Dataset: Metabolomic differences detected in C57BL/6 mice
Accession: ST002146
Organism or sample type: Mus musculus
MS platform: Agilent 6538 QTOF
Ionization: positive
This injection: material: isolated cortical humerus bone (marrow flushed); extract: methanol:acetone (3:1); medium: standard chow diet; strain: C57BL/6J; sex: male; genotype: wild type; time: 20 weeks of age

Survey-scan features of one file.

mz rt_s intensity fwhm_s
664.560 86 3.3e4 8
192.020 86 2.5e4 19
882.602 86 1.6e4 20
370.235 86 1.5e4 16
319.132 88 6.4e4 25
275.107 88 3.7e4 16
333.182 88 3.0e4 12
386.230 88 2.1e4 19
287.059 88 2.1e4 14
533.101 88 1.9e4 19
418.076 89 3.0e4 18
868.586 90 1.7e5 20
289.036 90 7.7e4 25
325.030 90 2.0e4 16
555.085 90 1.7e4 20
421.196 90 1.6e4 15
347.164 90 1.5e4 20
174.010 92 7.7e4 23
204.118 92 7.5e4 16
736.623 92 6.8e4 19
727.449 92 5.6e4 12
739.523 92 2.2e4 22
713.437 93 1.6e6 11
708.476 93 6.2e5 14
729.410 93 9.7e4 14
840.558 93 9.5e4 31
257.097 93 5.6e4 40
440.060 93 2.5e4 19
628.336 94 2.2e4 25
861.487 94 1.9e4 19
160.127 96 3.2e4 20
465.222 98 2.0e4 20
391.188 98 1.7e4 19
581.354 100 1.6e4 27
123.088 101 1.5e5 31
771.478 101 6.6e4 14
173.076 101 2.6e4 23
757.458 103 1.6e6 14
752.509 103 4.7e5 16
104.104 104 1.5e5 59
709.467 105 2.7e4 7
884.586 108 3.9e4 22
218.103 109 7.0e4 26
509.252 109 1.8e4 22
435.215 109 1.8e4 16
279.078 109 1.4e4 42
796.533 112 2.0e5 41
815.500 112 6.1e4 15
801.487 115 1.4e6 12
825.561 115 1.1e5 22
363.155 115 5.8e4 38
265.065 115 1.6e4 27
197.001 116 2.9e5 25
243.079 116 6.0e4 12
203.011 116 4.8e4 35
753.492 116 2.9e4 8
327.052 116 2.6e4 10
385.137 116 1.6e4 14
631.112 116 1.5e4 10
399.006 116 1.3e4 15
371.011 116 1.3e4 16
123.054 118 3.4e5 12
239.142 118 4.7e4 16
284.203 118 4.3e4 15
175.016 118 4.2e4 15
912.613 118 3.1e4 33
301.122 118 1.5e4 29
407.182 119 6.5e4 23
429.163 119 3.2e4 22
218.982 120 6.0e4 37
553.275 122 1.7e4 20
124.086 123 6.5e5 27
153.039 123 1.3e5 16
138.097 123 6.8e4 34
859.529 123 6.3e4 11
110.031 123 5.7e4 15
136.013 123 2.0e4 15
845.516 124 9.7e5 11
434.250 124 1.1e5 11
136.009 124 1.9e4 14
261.128 126 2.6e6 19
797.515 127 3.2e4 10
328.230 128 3.2e4 18
137.041 128 2.5e4 14
451.212 131 4.2e4 16
885.567 131 1.7e4 27
284.179 131 1.6e4 23
203.046 132 5.2e4 15
473.193 132 5.1e4 15
451.205 132 4.4e4 23
214.136 134 5.6e5 26
903.555 134 4.2e4 14
463.274 134 1.9e4 15
889.538 135 5.6e5 12
456.264 135 2.2e5 19
104.990 135 1.6e4 27
305.154 137 1.6e6 18
265.059 137 1.6e4 19
507.292 137 1.6e4 18
841.536 138 2.6e4 14
345.145 139 2.4e4 18
977.594 141 7.0e4 16
517.218 141 4.6e4 18
495.231 142 3.5e4 20
372.252 142 3.1e4 15
107.965 143 5.8e4 25
485.282 145 2.5e4 19
137.106 145 2.2e4 16
947.577 145 2.0e4 35
933.562 146 1.9e5 31
243.936 146 3.0e4 22
478.275 147 2.4e5 15
135.001 147 5.2e4 40
349.176 149 1.5e6 16
350.184 149 2.1e5 16
949.537 149 5.3e4 10
486.264 149 4.3e4 10
351.180 149 3.8e4 18
561.239 149 2.8e4 15
475.799 149 1.5e4 14
365.153 150 2.0e5 11
454.276 150 2.8e4 14
270.975 150 2.2e4 23
389.175 150 1.4e4 16
226.948 152 4.3e4 19
120.097 152 2.7e4 30
327.197 152 2.0e4 16
123.088 153 5.6e5 59
529.310 153 1.8e4 22
453.164 153 1.7e4 18
158.959 153 1.5e4 16
234.976 154 2.1e4 12
416.278 154 1.8e4 11
453.157 154 1.8e4 15
522.300 156 1.1e5 16
539.262 156 2.6e4 23
371.219 156 1.7e4 16
507.300 157 3.3e4 15
316.980 157 1.4e4 7
515.282 157 1.4e4 11
409.178 158 4.1e5 16
500.290 158 2.1e5 15
508.280 158 8.5e4 12
202.987 158 6.8e4 8
508.774 158 4.5e4 15
388.249 158 2.9e4 16
218.962 158 1.7e4 8
516.261 158 1.3e4 11
181.007 160 1.9e5 14
498.309 160 3.3e4 14
993.567 160 3.1e4 14
497.812 160 2.4e4 14
393.206 161 1.4e6 15
478.313 161 5.1e4 31
471.069 161 3.3e4 10
539.052 161 1.5e4 10
313.048 162 1.8e5 42
476.292 162 2.5e4 26
583.285 162 2.0e4 23
603.105 164 6.3e4 22
398.020 164 1.4e4 14
688.084 165 1.5e4 11
329.018 167 5.1e4 41
644.117 167 2.3e4 12
196.982 167 2.2e4 27
120.017 167 1.7e4 11
196.977 168 2.2e4 14
137.041 169 2.9e6 19
110.031 169 1.2e5 22
619.078 169 2.6e4 16
537.293 169 1.4e4 26
627.308 169 1.4e4 29
453.201 171 8.1e5 15
291.062 171 6.2e5 22
559.140 171 3.6e5 12
307.041 171 2.2e5 11
119.032 171 1.0e5 22
537.164 171 1.0e5 14
427.105 171 9.5e4 14
432.274 171 8.4e4 14
581.128 171 7.4e4 20
269.083 171 6.2e4 15
575.116 171 3.9e4 8
849.201 171 3.4e4 14
174.998 171 3.1e4 12
449.087 171 2.6e4 19
597.098 171 2.2e4 11
415.250 171 1.9e4 14
140.103 171 1.7e4 14
159.025 172 5.1e5 15
538.277 172 2.4e4 14
519.823 172 1.7e4 29
1037.586 172 1.7e4 16
460.307 172 1.4e4 12
319.132 173 4.2e4 19
530.287 175 7.3e4 18
520.323 175 2.2e4 7
1021.617 175 1.7e4 31
437.227 176 1.2e6 15
506.290 179 1.6e4 27
120.097 180 1.9e4 22
244.072 182 4.4e4 22
372.238 182 2.2e4 34
205.063 183 2.5e5 33
379.127 184 2.9e4 18
559.312 184 1.4e4 29
363.155 186 9.8e4 19
214.248 186 4.0e4 31
551.322 186 1.4e4 20
560.292 187 2.7e4 14
358.222 187 1.9e4 33
552.302 188 6.8e4 19
544.313 188 6.0e4 29
481.253 190 1.0e6 14
497.230 190 7.6e5 14
476.299 190 3.7e4 15
130.155 190 2.4e4 31
400.334 190 2.2e4 35
550.318 190 1.9e4 19
528.302 191 2.8e4 22
520.315 191 2.3e4 16
542.327 191 1.8e4 5
549.241 191 1.4e4 14
449.021 194 2.6e4 23
453.164 194 1.4e4 11
423.154 198 3.8e4 14
407.182 199 1.1e5 15
520.323 199 1.8e4 8
103.952 201 2.2e5 15
542.254 201 1.1e5 8
227.048 201 7.4e4 25
574.315 201 3.9e4 22
582.302 201 1.5e4 22
596.325 201 1.5e4 8
135.001 201 1.4e4 22
525.277 202 8.0e5 10
566.325 202 3.9e4 11
593.263 202 2.2e4 10
142.119 202 1.9e4 14
451.212 203 2.6e4 10
148.110 203 2.6e4 20
542.829 203 1.6e4 19
102.127 205 6.2e4 10
216.918 205 2.1e4 7
134.093 205 1.5e4 10
214.136 209 6.4e5 12
150.123 209 2.0e4 18
284.179 211 5.0e4 10
136.110 211 4.7e4 15
230.113 211 1.6e4 12
192.155 213 4.9e5 12
174.143 213 2.6e5 12
156.135 213 3.8e4 22
116.102 213 3.4e4 12
175.150 213 2.9e4 12
108.077 213 2.7e4 16
118.120 213 2.2e4 15
134.113 213 2.0e4 10
262.196 213 1.5e4 12
120.097 214 3.3e5 7
102.088 214 3.1e5 7
160.127 214 9.8e4 7
101.058 214 1.6e4 7
116.887 216 1.8e4 18
112.895 217 2.9e5 22
114.891 217 1.5e5 22
320.712 217 1.5e4 12
585.277 221 2.1e5 10
569.309 221 9.4e4 12
204.118 224 5.1e4 12
104.104 228 1.1e7 29
112.046 231 8.2e4 40
282.043 231 5.7e4 18
266.068 231 2.9e4 18
596.325 232 1.9e4 12
162.109 233 1.2e5 27
200.064 233 3.5e4 16
629.305 235 3.0e5 11
613.337 235 1.1e5 10
206.170 236 7.6e4 11
250.196 237 5.8e4 14
626.324 237 1.4e4 12
192.010 239 6.8e4 5
618.343 239 1.8e4 12
154.056 241 5.2e4 15
114.062 241 2.7e4 14
304.116 241 2.0e4 12
320.090 241 1.5e4 12
132.075 243 7.3e5 12
124.086 244 2.3e5 25
670.031 244 1.6e4 11
148.000 246 4.3e5 11
126.019 246 2.2e5 10
163.975 246 1.2e5 10
523.040 246 9.7e4 10
773.063 246 9.5e4 8
398.027 246 8.0e4 10
795.051 246 4.4e4 10
435.984 246 4.2e4 11
811.017 246 4.1e4 11
273.011 246 4.1e4 10
539.012 246 3.9e4 8
251.032 246 3.1e4 8
414.004 246 2.4e4 5
294.997 246 2.3e4 23
545.019 246 2.3e4 11
686.006 246 2.2e4 11
229.149 246 2.1e4 22
817.030 246 1.9e4 10
420.012 247 4.3e4 12
811.027 247 3.8e4 8
833.002 247 2.4e4 10
560.991 247 2.1e4 10
854.987 247 1.6e4 22
657.354 248 8.5e4 11
310.971 248 1.5e4 23
673.330 250 2.1e5 11
657.363 250 9.0e4 11
340.176 251 2.0e4 11
640.354 254 1.7e4 14
648.343 254 1.4e4 11
332.953 256 7.1e4 30
348.923 256 4.9e4 31
495.920 256 4.2e4 22
187.955 256 1.7e4 35
364.901 256 1.5e4 33
511.893 256 1.4e4 22
334.949 256 1.3e4 29
185.958 258 1.3e5 34
457.967 258 2.5e4 25
479.942 259 5.6e4 23
120.101 259 3.0e4 25
604.959 259 1.5e4 25
481.940 259 1.4e4 22
316.980 261 4.9e4 26
626.942 261 3.3e4 19
642.918 261 2.9e4 19
441.988 261 2.3e4 23
789.911 261 2.2e4 18
773.934 261 2.1e4 19
936.902 261 1.4e4 19
169.983 262 1.8e5 31
479.950 262 5.8e4 23
463.970 262 3.3e4 20
610.971 262 1.5e4 19
658.888 262 1.4e4 20
717.353 265 1.3e5 10
701.385 265 5.5e4 10
362.685 265 1.4e4 10
362.189 266 3.8e4 11
662.366 266 1.8e4 12
201.928 269 8.0e4 41
203.929 269 1.5e4 38
105.951 271 3.6e4 56
103.952 273 7.0e4 59
167.152 277 3.0e4 37
103.127 277 1.5e4 8
692.369 277 1.4e4 11
392.186 278 3.6e4 10
761.388 280 7.8e4 10
384.196 280 3.3e4 10
745.408 280 2.7e4 10
400.174 280 2.0e4 10
192.010 281 5.3e4 14
188.065 281 1.9e4 8
132.075 282 2.5e5 11
176.035 282 3.2e4 8
207.982 282 2.8e4 15
218.170 282 1.7e4 8
294.221 282 1.5e4 10
154.056 282 1.5e4 11
120.078 284 2.7e5 10
103.053 284 5.2e4 8
229.149 284 1.9e4 11
166.083 284 1.9e4 8
332.198 285 2.4e4 11
165.050 285 2.1e4 8
266.193 285 1.5e4 10
348.169 286 1.7e4 15
310.218 286 1.6e4 10
102.127 288 2.9e5 27
176.159 288 1.3e5 10
136.110 288 4.5e4 50
792.543 288 2.7e4 8
814.527 288 1.7e4 8
830.495 288 1.4e4 12
392.199 289 2.9e4 7
348.176 289 1.7e4 14
348.007 291 1.7e4 8
489.113 292 3.4e4 8
473.140 292 3.0e4 8
511.098 292 3.0e4 10
495.123 292 1.5e4 8
451.160 292 1.3e4 8
805.411 293 5.0e4 10
414.202 293 2.9e4 11
527.072 293 2.5e4 5
414.698 293 1.4e4 10
422.189 295 4.9e4 10
122.095 296 2.1e5 53
